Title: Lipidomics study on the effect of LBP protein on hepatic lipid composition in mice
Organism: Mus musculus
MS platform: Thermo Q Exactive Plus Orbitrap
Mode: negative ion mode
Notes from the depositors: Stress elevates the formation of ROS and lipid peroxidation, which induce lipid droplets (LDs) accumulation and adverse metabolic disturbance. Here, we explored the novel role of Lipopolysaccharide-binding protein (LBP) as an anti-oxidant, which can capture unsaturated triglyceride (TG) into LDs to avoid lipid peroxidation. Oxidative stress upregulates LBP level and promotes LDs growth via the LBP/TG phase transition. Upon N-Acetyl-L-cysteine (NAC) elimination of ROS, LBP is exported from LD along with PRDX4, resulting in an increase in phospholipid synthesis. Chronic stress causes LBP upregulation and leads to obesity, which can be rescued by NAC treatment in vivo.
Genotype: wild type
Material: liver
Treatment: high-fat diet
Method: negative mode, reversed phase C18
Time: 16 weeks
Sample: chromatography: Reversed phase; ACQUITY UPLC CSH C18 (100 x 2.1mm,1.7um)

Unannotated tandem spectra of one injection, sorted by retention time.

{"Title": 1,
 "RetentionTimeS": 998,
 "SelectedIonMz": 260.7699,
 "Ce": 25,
 "mz": [126.9032, 260.7700, 187.0953, 125.0954],
 "intensity": [9999, 7724, 4067, 1476]}

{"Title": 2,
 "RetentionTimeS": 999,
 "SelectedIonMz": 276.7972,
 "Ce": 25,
 "mz": [276.7971, 126.9031],
 "intensity": [9999, 3794]}

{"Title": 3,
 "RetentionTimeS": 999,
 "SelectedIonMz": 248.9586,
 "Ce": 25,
 "mz": [112.9838],
 "intensity": [9999]}

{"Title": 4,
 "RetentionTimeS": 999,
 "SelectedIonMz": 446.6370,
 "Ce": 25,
 "mz": [126.9033, 174.9542, 242.9421, 421.7832, 109.0505],
 "intensity": [9999, 1874, 695, 494, 428]}

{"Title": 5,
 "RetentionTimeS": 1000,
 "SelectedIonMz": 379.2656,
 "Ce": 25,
 "mz": [174.9541, 242.9419],
 "intensity": [9999, 1659]}

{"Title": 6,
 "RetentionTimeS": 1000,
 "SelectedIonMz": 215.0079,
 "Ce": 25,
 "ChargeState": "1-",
 "mz": [215.0078, 214.9592, 215.0572, 215.0465],
 "intensity": [9999, 77, 67, 55]}

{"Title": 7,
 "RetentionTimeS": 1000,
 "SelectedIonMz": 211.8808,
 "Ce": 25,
 "mz": [126.9032, 211.8808],
 "intensity": [9999, 2290]}

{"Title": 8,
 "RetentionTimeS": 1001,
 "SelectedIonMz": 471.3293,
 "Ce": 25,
 "mz": [97.0639, 255.2301, 233.1015, 159.0639, 471.3267, 215.0917, 227.8518, 168.0262, 227.8301, 168.0119, 398.7540, 113.0217, 77.9561],
 "intensity": [9999, 9062, 6703, 5849, 4384, 4189, 3581, 3203, 2756, 2678, 2220, 2110, 2018]}

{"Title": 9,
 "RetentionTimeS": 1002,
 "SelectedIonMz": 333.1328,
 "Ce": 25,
 "mz": [265.1459, 112.9835],
 "intensity": [9999, 453]}

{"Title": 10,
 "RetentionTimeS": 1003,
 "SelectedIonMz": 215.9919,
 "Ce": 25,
 "mz": [215.9917, 144.0072, 125.8714, 157.8614],
 "intensity": [9999, 213, 107, 91]}

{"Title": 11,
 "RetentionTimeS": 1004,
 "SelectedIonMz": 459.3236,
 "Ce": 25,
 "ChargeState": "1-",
 "mz": [459.3230, 254.9137, 100.0773, 197.1950, 174.8342],
 "intensity": [9999, 836, 314, 313, 310]}

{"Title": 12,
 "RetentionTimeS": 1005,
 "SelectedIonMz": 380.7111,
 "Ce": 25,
 "mz": [126.9031, 380.7116, 81.0385, 230.9086],
 "intensity": [9999, 6269, 444, 408]}

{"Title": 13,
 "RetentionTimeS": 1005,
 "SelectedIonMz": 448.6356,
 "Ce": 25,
 "mz": [448.6358, 126.9031, 229.1843, 98.2620, 301.5281, 142.3368, 166.7282, 217.3077, 106.2196],
 "intensity": [9999, 4753, 1247, 991, 831, 804, 788, 775, 718]}

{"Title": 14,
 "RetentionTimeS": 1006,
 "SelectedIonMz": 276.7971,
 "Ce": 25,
 "mz": [276.7971, 126.9031, 209.0774],
 "intensity": [9999, 3986, 170]}

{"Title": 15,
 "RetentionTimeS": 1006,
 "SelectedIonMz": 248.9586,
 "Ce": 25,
 "mz": [112.9838],
 "intensity": [9999]}

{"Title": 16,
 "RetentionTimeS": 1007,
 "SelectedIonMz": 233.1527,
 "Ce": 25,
 "mz": [233.1528, 159.0643, 97.0642, 188.9401, 116.9189, 100.9239, 145.9221, 176.9401, 197.2084, 219.9214, 144.9507, 117.9267, 104.1194, 97.0698],
 "intensity": [9999, 3498, 1529, 1503, 1016, 644, 536, 401, 389, 363, 327, 313, 262, 235]}

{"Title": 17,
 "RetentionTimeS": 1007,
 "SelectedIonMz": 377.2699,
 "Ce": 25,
 "mz": [222.0998, 185.8359, 124.9618, 93.1187],
 "intensity": [9999, 9467, 9164, 8764]}

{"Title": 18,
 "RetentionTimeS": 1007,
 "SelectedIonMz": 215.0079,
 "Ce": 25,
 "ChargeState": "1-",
 "mz": [215.0078, 214.9587, 215.0564, 214.9687],
 "intensity": [9999, 88, 54, 50]}

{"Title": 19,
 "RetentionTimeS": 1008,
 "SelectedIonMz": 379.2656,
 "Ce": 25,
 "mz": [174.9543, 242.9400, 251.1675, 123.1599],
 "intensity": [9999, 1626, 750, 634]}

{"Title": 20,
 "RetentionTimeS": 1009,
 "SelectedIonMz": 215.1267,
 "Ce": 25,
 "mz": [215.0079, 214.9580, 215.1270],
 "intensity": [9999, 88, 51]}

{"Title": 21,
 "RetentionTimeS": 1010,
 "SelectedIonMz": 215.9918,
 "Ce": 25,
 "mz": [215.9915, 144.0070, 125.8713, 157.8610],
 "intensity": [9999, 221, 130, 120]}

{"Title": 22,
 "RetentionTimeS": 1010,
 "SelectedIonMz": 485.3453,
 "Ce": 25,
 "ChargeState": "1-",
 "mz": [255.2306, 111.0797, 247.1157, 229.1082, 173.0797, 485.3451, 144.8774, 290.8958, 128.1677, 269.2119],
 "intensity": [9999, 8832, 5517, 4907, 4482, 3259, 1431, 1092, 1084, 1028]}

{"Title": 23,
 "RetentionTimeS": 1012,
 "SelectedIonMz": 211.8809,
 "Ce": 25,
 "mz": [126.9031, 211.8807],
 "intensity": [9999, 2272]}

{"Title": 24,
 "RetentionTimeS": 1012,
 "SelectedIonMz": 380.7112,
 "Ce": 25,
 "mz": [126.9032, 380.7110, 244.8841, 375.0486, 289.3275, 197.1942, 353.0295],
 "intensity": [9999, 6694, 561, 452, 440, 417, 411]}

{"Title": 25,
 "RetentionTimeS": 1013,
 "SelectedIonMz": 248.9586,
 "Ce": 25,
 "mz": [112.9838],
 "intensity": [9999]}

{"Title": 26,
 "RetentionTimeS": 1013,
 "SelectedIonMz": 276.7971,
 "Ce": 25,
 "mz": [276.7971, 126.9031],
 "intensity": [9999, 3491]}

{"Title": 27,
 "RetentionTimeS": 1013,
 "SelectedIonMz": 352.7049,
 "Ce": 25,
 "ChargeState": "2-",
 "mz": [352.7046, 126.9030, 229.3673, 110.9317, 301.5244, 472.1972, 119.1991, 134.8490, 114.8608, 167.9393, 307.2029, 132.8478, 84.5304, 156.2718],
 "intensity": [9999, 6215, 554, 542, 518, 467, 423, 404, 398, 381, 380, 363, 354, 348]}

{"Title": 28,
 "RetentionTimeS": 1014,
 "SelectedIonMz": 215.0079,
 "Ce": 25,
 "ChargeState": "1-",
 "mz": [215.0078, 215.0571, 214.9594, 215.0469],
 "intensity": [9999, 93, 62, 55]}

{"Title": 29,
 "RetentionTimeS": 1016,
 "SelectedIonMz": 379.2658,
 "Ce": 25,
 "mz": [174.9542, 242.9409, 146.9596],
 "intensity": [9999, 1538, 705]}

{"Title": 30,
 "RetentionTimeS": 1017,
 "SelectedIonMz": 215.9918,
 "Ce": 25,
 "mz": [215.9915, 144.0069, 157.8612, 125.8711],
 "intensity": [9999, 191, 110, 109]}

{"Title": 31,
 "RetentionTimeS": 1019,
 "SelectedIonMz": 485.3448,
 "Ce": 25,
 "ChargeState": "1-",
 "mz": [255.2305, 111.0796, 247.1162, 229.1061, 485.3424, 173.0792, 83.0483, 162.9310, 128.8413, 450.8630, 81.9995],
 "intensity": [9999, 9042, 6733, 4956, 4738, 3901, 1504, 1429, 1165, 1141, 1067]}

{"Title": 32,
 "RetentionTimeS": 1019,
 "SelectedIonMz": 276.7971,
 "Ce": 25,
 "mz": [276.7971, 126.9031],
 "intensity": [9999, 3542]}

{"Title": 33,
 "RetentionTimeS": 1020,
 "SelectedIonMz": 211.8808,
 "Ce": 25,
 "mz": [126.9031, 211.8807],
 "intensity": [9999, 2397]}

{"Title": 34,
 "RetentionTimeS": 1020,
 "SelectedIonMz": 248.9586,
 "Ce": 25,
 "mz": [112.9838, 136.9079],
 "intensity": [9999, 431]}

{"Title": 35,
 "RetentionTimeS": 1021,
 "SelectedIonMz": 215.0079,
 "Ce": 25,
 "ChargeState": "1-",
 "mz": [215.0078, 214.9588, 215.0564],
 "intensity": [9999, 90, 65]}

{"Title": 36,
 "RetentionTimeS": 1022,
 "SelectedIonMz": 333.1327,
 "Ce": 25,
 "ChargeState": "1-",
 "mz": [265.1459, 112.9834, 189.8197],
 "intensity": [9999, 438, 417]}

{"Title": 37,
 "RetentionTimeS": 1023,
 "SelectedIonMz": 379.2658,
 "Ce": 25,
 "mz": [174.9544, 242.9414, 100.8579, 229.0305, 353.3741, 345.1548],
 "intensity": [9999, 1507, 695, 677, 677, 633]}

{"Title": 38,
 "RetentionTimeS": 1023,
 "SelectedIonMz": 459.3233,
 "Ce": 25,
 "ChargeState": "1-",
 "mz": [459.3237, 98.2542, 229.3181, 186.4349, 92.7120, 176.9297, 79.7789, 134.5372, 105.6627, 191.3994, 116.7845],
 "intensity": [9999, 504, 484, 385, 380, 361, 357, 354, 343, 339, 335]}

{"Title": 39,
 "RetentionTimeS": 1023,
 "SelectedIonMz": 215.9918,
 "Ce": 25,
 "mz": [215.9916, 144.0069, 125.8716, 157.8610],
 "intensity": [9999, 217, 113, 106]}

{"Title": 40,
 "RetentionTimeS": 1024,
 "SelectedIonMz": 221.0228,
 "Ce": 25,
 "mz": [177.0331, 221.0235, 133.0431],
 "intensity": [9999, 9076, 1461]}

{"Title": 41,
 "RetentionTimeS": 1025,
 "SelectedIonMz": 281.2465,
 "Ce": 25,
 "mz": [281.2458, 234.9297, 126.9027, 216.9207, 160.8945, 192.1154, 122.1599],
 "intensity": [9999, 672, 301, 289, 242, 240, 229]}

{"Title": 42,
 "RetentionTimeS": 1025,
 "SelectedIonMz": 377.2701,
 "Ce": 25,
 "mz": [144.0704, 110.9184, 202.9284, 309.7289],
 "intensity": [9999, 8691, 8549, 8305]}

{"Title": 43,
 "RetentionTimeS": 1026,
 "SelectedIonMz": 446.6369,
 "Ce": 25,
 "mz": [446.6366, 126.9031],
 "intensity": [9999, 5434]}

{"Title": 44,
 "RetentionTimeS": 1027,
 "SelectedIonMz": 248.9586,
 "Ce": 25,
 "mz": [112.9838],
 "intensity": [9999]}

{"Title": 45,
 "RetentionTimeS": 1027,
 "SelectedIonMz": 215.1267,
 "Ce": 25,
 "mz": [215.0078, 215.0571, 215.0468, 214.9594, 215.1257],
 "intensity": [9999, 88, 57, 55, 50]}

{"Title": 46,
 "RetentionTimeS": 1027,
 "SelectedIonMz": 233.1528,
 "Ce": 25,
 "mz": [233.1527, 159.0644, 188.9404, 97.0640, 164.9259, 116.9187, 176.9408, 100.9241, 144.9508, 99.9238, 145.9218, 115.9191, 126.9034, 110.9260],
 "intensity": [9999, 2854, 1433, 1216, 985, 918, 660, 643, 398, 395, 377, 360, 358, 295]}

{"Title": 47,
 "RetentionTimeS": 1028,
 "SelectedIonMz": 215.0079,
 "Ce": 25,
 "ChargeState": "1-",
 "mz": [215.0078, 215.0574],
 "intensity": [9999, 80]}

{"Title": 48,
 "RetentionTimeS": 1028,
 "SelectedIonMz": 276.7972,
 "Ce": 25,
 "mz": [276.7971, 126.9031],
 "intensity": [9999, 3723]}

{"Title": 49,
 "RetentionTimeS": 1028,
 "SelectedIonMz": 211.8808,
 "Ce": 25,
 "mz": [126.9031, 211.8806],
 "intensity": [9999, 2245]}

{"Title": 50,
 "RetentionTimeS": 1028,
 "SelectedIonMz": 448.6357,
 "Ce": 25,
 "mz": [448.6356, 126.9031, 228.7973, 192.1149],
 "intensity": [9999, 4936, 482, 237]}

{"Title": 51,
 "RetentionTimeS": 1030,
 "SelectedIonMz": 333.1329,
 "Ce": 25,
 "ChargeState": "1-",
 "mz": [265.1460],
 "intensity": [9999]}

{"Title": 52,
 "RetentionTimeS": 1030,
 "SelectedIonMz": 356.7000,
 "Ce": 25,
 "mz": [356.7002, 126.9031, 268.8493, 263.9656, 168.0172, 256.0080, 209.0448, 94.9226, 269.1927],
 "intensity": [9999, 7289, 421, 379, 375, 361, 339, 337, 317]}

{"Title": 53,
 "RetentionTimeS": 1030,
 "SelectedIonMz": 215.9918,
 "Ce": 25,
 "mz": [215.9914, 144.0068, 157.8612, 125.8716],
 "intensity": [9999, 201, 198, 151]}

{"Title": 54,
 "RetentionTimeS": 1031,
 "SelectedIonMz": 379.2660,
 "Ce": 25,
 "mz": [174.9541, 242.9415, 184.8610, 311.1679, 173.0309],
 "intensity": [9999, 1366, 726, 475, 469]}

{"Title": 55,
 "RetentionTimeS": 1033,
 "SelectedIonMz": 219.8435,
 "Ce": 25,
 "mz": [219.8434, 160.8404, 161.8549, 129.8657],
 "intensity": [9999, 554, 327, 261]}

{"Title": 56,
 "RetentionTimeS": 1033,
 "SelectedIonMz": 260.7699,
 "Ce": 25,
 "mz": [126.9031, 260.7701, 187.0953, 125.0952],
 "intensity": [9999, 7729, 3120, 972]}

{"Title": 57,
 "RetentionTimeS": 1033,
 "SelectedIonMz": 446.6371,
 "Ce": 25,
 "mz": [126.9031, 174.9539, 242.9416],
 "intensity": [9999, 980, 469]}

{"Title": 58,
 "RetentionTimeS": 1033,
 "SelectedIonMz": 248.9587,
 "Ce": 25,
 "mz": [112.9838],
 "intensity": [9999]}

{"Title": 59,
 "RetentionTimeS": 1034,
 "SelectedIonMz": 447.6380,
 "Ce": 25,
 "mz": [447.6383, 126.9030, 168.0282, 223.1293, 87.6464, 98.7040],
 "intensity": [9999, 5512, 918, 845, 765, 749]}

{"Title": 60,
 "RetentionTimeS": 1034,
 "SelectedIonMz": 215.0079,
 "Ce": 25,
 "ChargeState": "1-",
 "mz": [215.0078, 214.9588, 215.0562],
 "intensity": [9999, 82, 66]}

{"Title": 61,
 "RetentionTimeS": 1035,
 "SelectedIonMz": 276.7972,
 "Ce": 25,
 "mz": [276.7971, 126.9031],
 "intensity": [9999, 3947]}

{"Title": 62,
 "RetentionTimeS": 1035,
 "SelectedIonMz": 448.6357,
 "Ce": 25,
 "mz": [126.9031],
 "intensity": [9999]}

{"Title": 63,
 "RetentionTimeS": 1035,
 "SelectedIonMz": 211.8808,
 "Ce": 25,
 "mz": [126.9031, 211.8807],
 "intensity": [9999, 2175]}

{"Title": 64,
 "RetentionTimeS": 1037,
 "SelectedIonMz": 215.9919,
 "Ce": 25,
 "mz": [215.9913, 144.0071, 157.8610, 125.8715],
 "intensity": [9999, 209, 167, 155]}

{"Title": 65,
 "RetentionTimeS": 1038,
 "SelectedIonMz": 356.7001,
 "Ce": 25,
 "mz": [356.7001, 126.9031, 159.9742, 75.8832],
 "intensity": [9999, 6166, 316, 254]}

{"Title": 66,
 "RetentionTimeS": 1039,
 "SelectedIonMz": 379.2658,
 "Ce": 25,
 "mz": [174.9539, 242.9419, 84.8766, 301.2251, 219.9073, 75.9213],
 "intensity": [9999, 1158, 626, 578, 539, 519]}

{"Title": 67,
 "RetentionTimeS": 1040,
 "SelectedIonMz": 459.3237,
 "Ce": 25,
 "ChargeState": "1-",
 "mz": [459.3238, 229.7373, 214.1785, 90.9190, 426.9027],
 "intensity": [9999, 327, 228, 215, 213]}

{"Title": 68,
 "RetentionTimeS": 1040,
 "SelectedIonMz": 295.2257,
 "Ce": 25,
 "mz": [295.2251, 158.9766, 126.9032, 130.9821],
 "intensity": [9999, 2729, 373, 365]}

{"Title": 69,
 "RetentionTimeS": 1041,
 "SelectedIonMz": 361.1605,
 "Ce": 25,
 "mz": [236.1031, 293.1751, 221.1527, 361.1609, 137.8861, 281.1385, 157.0107, 89.8745, 138.8730, 161.8651],
 "intensity": [9999, 8393, 6303, 3366, 1340, 1318, 1244, 1236, 1225, 1172]}

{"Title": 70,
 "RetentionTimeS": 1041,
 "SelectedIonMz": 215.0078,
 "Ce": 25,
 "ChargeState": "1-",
 "mz": [215.0078, 215.0570, 215.0469],
 "intensity": [9999, 89, 58]}

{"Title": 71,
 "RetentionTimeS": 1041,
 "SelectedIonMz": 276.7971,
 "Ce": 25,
 "mz": [276.7971, 126.9031],
 "intensity": [9999, 3850]}

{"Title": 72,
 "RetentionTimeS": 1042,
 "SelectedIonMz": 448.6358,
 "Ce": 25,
 "mz": [448.6357, 126.9031],
 "intensity": [9999, 5092]}

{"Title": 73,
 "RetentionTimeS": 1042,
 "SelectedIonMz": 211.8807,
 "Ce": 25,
 "mz": [126.9031, 211.8806],
 "intensity": [9999, 2114]}

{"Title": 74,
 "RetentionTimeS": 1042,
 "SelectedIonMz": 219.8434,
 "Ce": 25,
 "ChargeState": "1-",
 "mz": [219.8436, 160.8401, 161.8552, 129.8656, 200.0247],
 "intensity": [9999, 752, 263, 258, 155]}

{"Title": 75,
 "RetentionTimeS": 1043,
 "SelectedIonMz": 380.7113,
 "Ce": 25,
 "mz": [126.9032, 380.7111],
 "intensity": [9999, 7206]}

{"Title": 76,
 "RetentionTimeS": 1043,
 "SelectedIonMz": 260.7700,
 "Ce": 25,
 "mz": [126.9031, 260.7701, 187.0956, 125.0952],
 "intensity": [9999, 6962, 2558, 1079]}

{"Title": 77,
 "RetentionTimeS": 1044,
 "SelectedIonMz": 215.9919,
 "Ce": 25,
 "mz": [215.9917, 157.8615, 125.8715, 144.0070],
 "intensity": [9999, 239, 211, 209]}

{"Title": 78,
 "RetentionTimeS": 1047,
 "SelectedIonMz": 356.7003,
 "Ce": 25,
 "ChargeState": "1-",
 "mz": [356.7003, 126.9032, 310.9043, 77.9346],
 "intensity": [9999, 6606, 573, 321]}

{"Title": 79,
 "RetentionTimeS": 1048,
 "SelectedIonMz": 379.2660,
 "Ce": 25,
 "mz": [174.9541, 242.9415, 184.8618, 126.9033, 170.8720, 287.7613, 297.9723, 223.1622],
 "intensity": [9999, 1356, 1219, 713, 494, 493, 458, 424]}

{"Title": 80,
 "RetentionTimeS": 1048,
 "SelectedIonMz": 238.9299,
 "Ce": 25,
 "mz": [102.9550, 195.1365, 126.9033, 112.9837, 171.0098],
 "intensity": [9999, 1401, 1302, 763, 677]}

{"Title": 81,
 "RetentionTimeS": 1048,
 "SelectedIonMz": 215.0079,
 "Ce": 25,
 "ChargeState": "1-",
 "mz": [215.0078, 214.9591, 215.0572, 215.0464, 215.0696, 214.9688],
 "intensity": [9999, 79, 65, 59, 52, 52]}

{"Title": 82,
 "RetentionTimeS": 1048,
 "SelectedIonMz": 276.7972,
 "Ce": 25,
 "mz": [276.7971, 126.9031],
 "intensity": [9999, 3684]}

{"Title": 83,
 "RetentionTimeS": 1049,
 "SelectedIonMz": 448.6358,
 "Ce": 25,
 "mz": [448.6360, 126.9031, 177.6415],
 "intensity": [9999, 4375, 199]}

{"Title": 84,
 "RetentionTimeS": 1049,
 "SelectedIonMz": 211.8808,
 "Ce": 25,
 "mz": [126.9031, 211.8806],
 "intensity": [9999, 2374]}

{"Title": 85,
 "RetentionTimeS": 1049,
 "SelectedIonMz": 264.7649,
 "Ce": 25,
 "mz": [126.9032, 264.7650, 96.9584, 220.8134, 112.9841, 144.8718],
 "intensity": [9999, 7205, 3427, 976, 560, 430]}

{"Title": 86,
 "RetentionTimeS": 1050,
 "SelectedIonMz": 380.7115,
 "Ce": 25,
 "mz": [126.9031, 380.7110, 229.7710, 250.2441, 275.1244, 291.3141, 145.0927],
 "intensity": [9999, 6005, 675, 503, 480, 431, 426]}

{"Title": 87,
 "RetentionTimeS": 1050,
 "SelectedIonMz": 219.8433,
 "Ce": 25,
 "mz": [219.8434, 160.8405, 161.8549, 129.8661],
 "intensity": [9999, 921, 335, 193]}

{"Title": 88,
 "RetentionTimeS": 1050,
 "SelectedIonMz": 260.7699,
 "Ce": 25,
 "mz": [126.9032, 260.7700, 187.0954, 125.0954, 227.1855],
 "intensity": [9999, 8153, 3349, 1485, 809]}

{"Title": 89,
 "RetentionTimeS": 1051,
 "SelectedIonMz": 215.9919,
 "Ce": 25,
 "mz": [215.9914, 157.8612, 144.0072, 125.8712],
 "intensity": [9999, 258, 226, 175]}

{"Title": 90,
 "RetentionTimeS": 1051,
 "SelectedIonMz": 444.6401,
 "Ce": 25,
 "mz": [126.9031],
 "intensity": [9999]}

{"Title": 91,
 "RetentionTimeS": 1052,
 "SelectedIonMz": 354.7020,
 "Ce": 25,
 "mz": [354.7018, 126.9031, 308.9057],
 "intensity": [9999, 7519, 312]}
